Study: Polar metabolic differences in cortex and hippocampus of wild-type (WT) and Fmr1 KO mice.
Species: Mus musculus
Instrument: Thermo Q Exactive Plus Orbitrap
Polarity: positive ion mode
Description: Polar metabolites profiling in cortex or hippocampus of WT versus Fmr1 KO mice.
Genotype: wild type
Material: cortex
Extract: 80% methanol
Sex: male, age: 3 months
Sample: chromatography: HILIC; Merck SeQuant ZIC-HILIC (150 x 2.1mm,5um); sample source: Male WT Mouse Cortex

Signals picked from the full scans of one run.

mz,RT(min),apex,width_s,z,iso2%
133.076,5.98,2.7e5,9,-,-
118.065,5.98,2.7e5,25,-,-
144.081,5.98,2.2e5,20,-,-
143.118,5.98,2.1e5,22,-,-
258.108,5.98,2.1e5,23,-,-
625.162,5.98,2.1e5,26,-,-
94.066,5.98,1.8e5,30,-,-
138.060,5.98,1.8e5,22,-,-
167.154,5.98,1.1e5,13,-,-
212.105,5.98,9.6e4,16,-,-
194.102,5.98,8.4e4,38,-,-
241.180,5.98,7.7e4,29,-,-
534.155,6.01,4.4e5,13,-,-
83.061,6.01,2.1e5,42,-,-
227.079,6.01,1.1e5,14,-,-
246.079,6.01,8.6e4,14,-,-
249.061,6.01,7.2e4,6,-,-
72.045,6.01,7.2e4,38,-,-
175.108,6.01,5.7e4,13,-,-
119.086,6.03,6.2e5,59,-,-
234.145,6.03,2.8e5,17,-,-
294.181,6.03,1.6e5,29,-,-
652.342,6.03,1.5e5,32,-,-
286.958,6.03,9.2e4,59,-,-
184.060,6.05,5.4e5,32,-,-
143.082,6.05,1.1e5,26,-,-
178.086,6.05,9.4e4,23,-,-
277.199,6.05,7.9e4,59,-,-
227.064,6.05,7.2e4,14,-,-
143.154,6.05,6.9e4,17,-,-
383.217,6.05,5.6e4,10,-,-
156.102,6.05,4.8e4,14,-,-
367.143,6.08,2.6e5,23,-,-
176.038,6.08,1.3e5,17,-,-
322.187,6.08,1.2e5,22,-,-
625.372,6.08,1.1e5,9,-,-
535.158,6.08,1.0e5,10,-,-
158.027,6.08,6.4e4,13,-,-
179.048,6.10,5.0e5,27,-,-
652.255,6.10,2.1e5,14,-,-
162.022,6.10,1.8e5,26,-,-
681.857,6.10,1.6e5,20,-,-
156.065,6.10,1.6e5,23,-,-
112.046,6.10,1.2e5,16,-,-
477.162,6.10,8.8e4,28,-,-
138.062,6.10,6.5e4,6,-,-
202.090,6.13,3.0e5,26,-,-
166.086,6.13,2.3e5,30,-,-
365.127,6.13,7.3e4,14,-,-
128.107,6.13,7.2e4,55,-,-
201.030,6.13,6.5e4,9,-,-
109.101,6.13,6.2e4,36,-,-
169.097,6.13,5.4e4,10,-,-
133.105,6.13,5.4e4,13,-,-
146.980,6.15,5.5e5,9,-,-
225.131,6.15,3.0e5,64,-,-
652.300,6.15,2.2e5,7,-,-
106.050,6.15,1.5e5,22,-,-
714.421,6.15,1.3e5,14,-,-
232.118,6.15,1.2e5,32,-,-
120.102,6.15,9.8e4,61,-,-
100.051,6.15,6.0e4,9,-,-
284.197,6.17,2.0e5,58,-,-
148.060,6.17,2.0e5,23,-,-
119.016,6.17,1.3e5,16,-,-
205.082,6.17,1.2e5,25,-,-
324.217,6.17,8.4e4,52,-,-
193.122,6.17,6.7e4,16,-,-
158.165,6.17,6.6e4,9,-,-
218.113,6.17,6.3e4,22,-,-
313.176,6.17,5.9e4,51,-,-
112.058,6.17,5.8e4,9,-,-
114.092,6.20,6.1e5,186,-,-
150.077,6.20,3.8e5,20,-,-
509.160,6.20,2.4e5,20,-,-
205.118,6.20,2.1e5,20,-,-
199.063,6.20,1.3e5,19,-,-
714.468,6.20,1.1e5,14,-,-
212.087,6.20,7.8e4,9,-,-
282.048,6.22,4.5e5,28,-,-
652.517,6.22,1.1e5,25,-,-
230.102,6.22,6.8e4,23,-,-
120.066,6.22,6.4e4,26,-,-
261.181,6.22,6.3e4,10,-,-
204.134,6.22,5.2e4,7,-,-
139.050,6.25,4.9e5,22,-,-
113.048,6.25,3.3e5,20,-,-
625.288,6.25,1.9e5,16,-,-
231.000,6.25,1.2e5,30,-,-
172.097,6.25,5.7e4,32,-,-
222.097,6.27,3.5e5,39,-,-
95.024,6.27,2.4e5,20,-,-
232.094,6.27,1.9e5,17,-,-
191.103,6.27,1.4e5,29,-,-
352.124,6.27,8.2e4,23,-,-
159.157,6.27,6.2e4,33,-,-
115.070,6.27,5.0e4,12,-,-
146.980,6.29,4.8e5,6,-,-
239.139,6.29,4.6e5,137,-,-
188.128,6.29,3.4e5,22,-,-
276.196,6.29,3.0e5,129,-,-
455.180,6.29,2.7e5,23,-,-
170.970,6.29,2.4e5,23,-,-
112.048,6.29,1.4e5,7,-,-
265.014,6.29,1.4e5,22,-,-
185.165,6.29,1.2e5,32,-,-
245.090,6.29,8.9e4,17,-,-
357.151,6.29,8.4e4,22,-,-
365.207,6.29,6.1e4,41,-,-
232.169,6.29,5.7e4,22,-,-
194.118,6.32,5.0e5,223,-,-
187.108,6.32,2.8e5,30,-,-
160.060,6.32,2.6e5,22,-,-
112.047,6.32,1.9e5,17,-,-
214.099,6.32,1.4e5,77,-,-
134.081,6.32,1.2e5,23,-,-
149.100,6.32,7.3e4,22,-,-
295.129,6.32,5.7e4,17,-,-
261.144,6.34,1.0e5,29,-,-
681.904,6.34,9.9e4,10,-,-
348.068,6.34,8.7e4,30,-,-
356.999,6.34,7.1e4,9,-,-
289.206,6.34,6.6e4,25,-,-
203.139,6.37,5.7e5,48,-,-
206.102,6.37,4.9e5,26,-,-
111.056,6.37,3.4e5,25,-,-
253.082,6.37,2.5e5,29,-,-
749.893,6.37,1.6e5,6,-,-
286.996,6.37,1.1e5,22,-,-
681.949,6.37,1.0e5,7,-,-
480.256,6.37,1.0e5,23,-,-
212.084,6.37,1.0e5,61,-,-
222.112,6.37,4.6e4,9,-,-
383.217,6.37,4.5e4,7,-,-
829.902,6.39,1.2e5,10,3,-
267.155,6.39,1.0e5,26,-,-
829.964,6.39,9.6e4,19,-,-
142.123,6.42,6.5e4,39,-,-
182.048,6.42,4.8e4,10,-,-
186.076,6.44,6.2e5,42,1,-
115.123,6.44,5.6e5,205,-,-
288.203,6.44,4.6e5,29,-,-
243.186,6.44,1.7e5,9,-,-
652.430,6.44,1.6e5,10,-,-
183.186,6.44,1.5e5,16,-,-
143.118,6.44,1.1e5,20,-,-
212.105,6.44,1.0e5,19,-,-
188.092,6.44,9.7e4,33,-,-
196.097,6.44,9.1e4,17,-,-
830.302,6.44,6.9e4,12,-,-
101.108,6.44,6.6e4,7,-,-
217.068,6.46,2.9e5,19,-,-
260.197,6.46,2.7e5,22,-,-
217.155,6.46,2.2e5,23,-,-
125.107,6.46,8.7e4,29,-,-
714.470,6.46,8.4e4,13,-,-
85.077,6.46,7.0e4,7,-,-
203.103,6.46,6.4e4,6,-,-
73.077,6.46,6.2e4,17,-,-
122.097,6.46,5.6e4,9,-,-
172.133,6.46,4.9e4,10,-,-
246.094,6.49,3.4e5,28,-,-
126.055,6.49,3.3e5,36,-,-
168.066,6.49,1.7e5,43,-,-
778.156,6.49,1.2e5,12,-,-
830.167,6.49,7.9e4,6,-,-
175.131,6.49,6.5e4,32,-,-
262.069,6.49,5.7e4,19,-,-
267.059,6.51,4.5e5,15,1,-
778.282,6.51,1.6e5,17,-,-
133.061,6.51,6.9e4,22,-,-
83.086,6.51,6.1e4,42,-,-
203.053,6.51,6.0e4,16,-,-
124.087,6.54,5.9e5,25,-,-
120.090,6.54,7.3e4,28,-,-
280.150,6.54,7.2e4,15,-,-
86.006,6.54,4.7e4,9,-,-
786.164,6.56,2.6e5,32,1,-
310.176,6.56,1.9e5,41,-,-
176.128,6.56,1.6e5,26,-,-
96.045,6.56,1.5e5,49,-,-
652.212,6.56,1.0e5,13,-,-
270.145,6.56,9.2e4,39,-,-
118.092,6.56,6.0e4,9,-,-
175.071,6.59,5.0e5,23,-,-
158.045,6.59,4.0e5,20,-,-
162.050,6.59,1.6e5,16,-,-
240.109,6.59,1.6e5,33,-,-
194.048,6.59,1.5e5,49,-,-
175.023,6.59,1.0e5,23,-,-
227.114,6.59,9.9e4,38,-,-
212.106,6.59,8.8e4,13,-,-
199.169,6.59,5.6e4,6,-,-
257.074,6.61,3.8e5,15,-,-
144.102,6.61,3.4e5,7,-,-
260.053,6.61,2.4e5,19,-,-
273.048,6.61,1.7e5,15,-,-
127.050,6.61,1.6e5,17,-,-
682.086,6.61,1.3e5,10,-,-
457.111,6.61,9.0e4,28,-,-
147.169,6.61,8.8e4,35,-,-
286.237,6.61,6.8e4,35,-,-
252.048,6.61,5.7e4,10,-,-
123.081,6.61,4.7e4,9,-,-
197.053,6.63,1.6e5,19,-,-
188.054,6.63,1.4e5,19,-,-
217.118,6.63,1.0e5,30,-,-
115.070,6.63,6.3e4,22,-,-
257.124,6.63,5.6e4,19,-,-
149.060,6.63,5.1e4,12,-,-
153.041,6.66,9.5e4,23,-,-
197.005,6.66,7.0e4,16,-,-
103.051,6.66,6.4e4,12,-,-
164.128,6.66,5.2e4,13,-,-
212.087,6.68,1.0e5,14,-,-
88.040,6.68,7.7e4,29,-,-
156.102,6.68,7.3e4,26,-,-
187.071,6.68,6.4e4,16,-,-
218.102,6.68,5.3e4,13,-,-
90.092,6.71,5.2e5,23,-,-
166.086,6.71,2.8e5,29,-,-
144.927,6.71,7.6e4,17,-,-
219.174,6.71,6.5e4,15,-,-
114.111,6.73,1.9e5,270,-,-
271.143,6.73,8.0e4,26,-,-
437.175,6.73,7.0e4,29,-,-
104.107,6.75,5.3e5,9,-,-
146.980,6.75,3.8e5,7,-,-
183.186,6.75,2.2e5,12,-,-
213.160,6.75,8.1e4,45,-,-
113.060,6.75,8.0e4,45,-,-
101.108,6.75,7.4e4,16,-,-
119.086,6.78,5.5e5,35,-,-
215.139,6.78,2.1e5,29,-,-
829.899,6.78,1.2e5,10,-,-
242.150,6.78,1.1e5,22,-,-
193.095,6.78,6.9e4,26,-,-
153.054,6.80,1.9e5,22,-,-
328.062,6.80,1.4e5,20,-,-
139.015,6.80,1.0e5,26,-,-
98.060,6.80,9.6e4,58,-,-
276.144,6.80,6.8e4,13,-,-
245.160,6.80,6.1e4,10,-,-
589.172,6.83,5.8e5,17,1,-
128.954,6.83,1.3e5,36,-,-
285.095,6.83,1.0e5,10,-,-
116.081,6.83,1.0e5,26,-,-
343.147,6.83,1.0e5,17,-,-
189.123,6.85,4.7e5,23,-,-
116.083,6.85,3.2e5,13,-,-
135.030,6.85,2.1e5,22,-,-
116.065,6.85,1.9e5,17,-,-
160.035,6.85,1.6e5,22,-,-
517.168,6.85,1.3e5,20,-,-
625.120,6.85,1.1e5,13,-,-
126.103,6.85,6.3e4,12,-,-
778.030,6.87,1.3e5,12,-,-
174.039,6.87,1.0e5,27,-,-
157.097,6.87,8.7e4,38,-,-
72.045,6.87,6.5e4,16,-,-
652.429,6.90,3.0e5,10,-,-
290.159,6.90,1.4e5,29,-,-
95.086,6.90,7.9e4,35,-,-
220.071,6.90,6.9e4,12,-,-
652.299,6.92,3.2e5,16,-,-
182.190,6.92,1.9e5,48,-,-
158.093,6.92,1.2e5,14,-,-
178.035,6.92,8.5e4,54,-,-
133.101,6.92,7.8e4,64,-,-
117.068,6.95,3.8e5,20,-,-
714.326,6.95,2.6e5,10,-,-
116.111,6.95,1.1e5,16,-,-
327.158,6.95,9.0e4,22,-,-
89.060,6.95,8.3e4,68,-,-
286.103,6.95,7.4e4,16,-,-
116.058,6.97,2.9e5,13,-,-
681.858,6.97,2.0e5,19,-,-
116.085,6.97,1.7e5,12,-,-
247.165,6.99,3.7e5,20,-,-
129.139,6.99,3.0e5,84,-,-
652.344,6.99,2.2e5,23,-,-
116.077,6.99,2.1e5,20,-,-
80.050,6.99,1.1e5,42,-,-
118.065,7.02,3.1e5,20,-,-
121.065,7.02,2.1e5,22,-,-
163.053,7.02,1.8e5,29,-,-
116.063,7.02,1.6e5,20,-,-
369.213,7.02,1.4e5,27,-,-
201.123,7.02,1.1e5,19,-,-
941.180,7.02,1.1e5,13,-,-
118.123,7.04,3.9e5,22,-,-
374.239,7.04,3.4e5,23,-,-
162.128,7.04,2.1e5,9,-,-
810.131,7.04,1.4e5,33,-,-
232.042,7.04,8.1e4,9,-,-
226.045,7.07,5.6e5,17,-,-
95.050,7.07,4.9e5,17,-,-
243.095,7.07,1.9e5,23,-,-
204.063,7.07,1.7e5,9,-,-
417.376,7.07,1.3e5,27,-,-
119.086,7.09,5.8e5,19,-,-
134.081,7.09,5.1e5,20,-,-
159.100,7.09,2.2e5,24,-,-
115.087,7.09,1.3e5,13,-,-
625.036,7.09,1.3e5,13,-,-
750.093,7.09,1.3e5,12,-,-
94.066,7.09,1.2e5,14,-,-
110.072,7.09,1.1e5,10,-,-
279.101,7.11,1.4e5,20,-,-
162.133,7.14,6.5e5,7,-,-
175.058,7.14,6.3e5,16,-,-
100.076,7.14,5.1e5,19,-,-
144.065,7.14,5.1e5,19,-,-
162.088,7.14,3.3e5,10,-,-
941.081,7.14,2.8e5,14,-,-
148.047,7.14,1.1e5,19,-,-
372.083,7.14,1.0e5,13,-,-
104.107,7.16,5.8e5,14,-,-
162.126,7.16,4.8e5,17,-,-
350.101,7.16,2.8e5,27,-,-
128.071,7.16,2.1e5,22,-,-
855.712,7.16,9.3e4,9,-,-
128.954,7.19,1.7e5,32,-,-
131.118,7.19,1.5e5,91,-,-
122.081,7.21,6.4e5,32,-,-
146.123,7.21,3.4e5,16,-,-
112.112,7.21,2.4e5,87,-,-
902.932,7.21,2.2e5,25,-,-
130.032,7.21,2.0e5,53,-,-
407.110,7.21,1.8e5,13,-,-
153.041,7.21,1.3e5,12,-,-
132.089,7.21,1.2e5,40,-,-
280.162,7.21,1.0e5,182,-,-
172.169,7.21,8.9e4,32,-,-
123.041,7.23,4.1e5,101,-,-
246.145,7.23,2.1e5,19,-,-
85.029,7.23,1.3e5,16,-,-
103.039,7.26,5.5e5,19,-,-
82.014,7.26,2.3e5,104,-,-
233.063,7.26,2.2e5,16,-,-
943.700,7.26,1.9e5,23,-,-
596.216,7.26,1.5e5,10,-,-
213.094,7.26,1.0e5,102,-,-
814.055,7.28,2.4e5,7,-,-
97.992,7.28,1.1e5,64,-,-
248.124,7.28,9.3e4,19,-,-
146.113,7.31,4.1e5,16,-,-
147.115,7.31,2.4e5,22,-,-
151.096,7.31,1.6e5,97,-,-
162.081,7.31,1.5e5,16,-,-
188.035,7.31,1.5e5,13,-,-
373.322,7.31,8.5e4,16,-,-
100.112,7.33,6.1e5,286,-,-
162.098,7.33,4.2e5,23,-,-
112.076,7.33,3.1e5,19,-,-
203.139,7.33,3.0e5,19,-,-
274.187,7.33,2.8e5,22,-,-
102.128,7.33,2.2e5,42,-,-
689.356,7.33,1.9e5,9,-,-
204.123,7.33,1.2e5,32,-,-
156.102,7.33,1.2e5,16,-,-
307.095,7.33,1.2e5,13,-,-
130.086,7.33,1.0e5,32,-,-
173.092,7.35,6.2e5,20,-,-
244.129,7.35,2.5e5,20,-,-
472.240,7.35,9.3e4,20,-,-
144.102,7.38,5.5e5,12,-,-
87.092,7.38,4.2e5,114,-,-
865.310,7.38,2.6e5,7,-,-
279.093,7.38,2.4e5,7,-,-
95.061,7.38,1.3e5,32,-,-
116.107,7.38,1.3e5,28,-,-
243.109,7.38,1.2e5,17,-,-
114.128,7.38,1.1e5,12,-,-
357.213,7.38,9.4e4,22,-,-
689.047,7.40,2.6e5,17,-,-
279.118,7.40,2.6e5,17,-,-
596.077,7.43,4.2e5,19,-,-
246.181,7.43,8.9e4,9,-,-
89.060,7.43,7.3e4,23,-,-
865.227,7.45,1.6e5,23,-,-
247.129,7.45,1.5e5,19,-,-
222.097,7.45,1.1e5,26,-,-
330.073,7.45,8.4e4,16,-,-
284.961,7.45,7.0e4,20,-,-
203.053,7.47,2.7e5,20,-,-
865.438,7.47,2.1e5,10,-,-
912.451,7.47,9.5e4,16,-,-
291.021,7.47,9.3e4,13,-,-
163.053,7.47,8.8e4,15,-,-
213.160,7.47,7.5e4,15,-,-
206.102,7.47,6.8e4,7,-,-
203.103,7.50,2.5e5,25,-,-
344.091,7.50,2.0e5,16,-,-
865.270,7.50,1.9e5,9,-,-
162.076,7.50,1.4e5,17,-,-
285.013,7.50,8.5e4,10,-,-
269.039,7.52,5.5e5,15,-,-
168.077,7.52,3.1e5,15,-,-
262.128,7.52,3.0e5,17,-,-
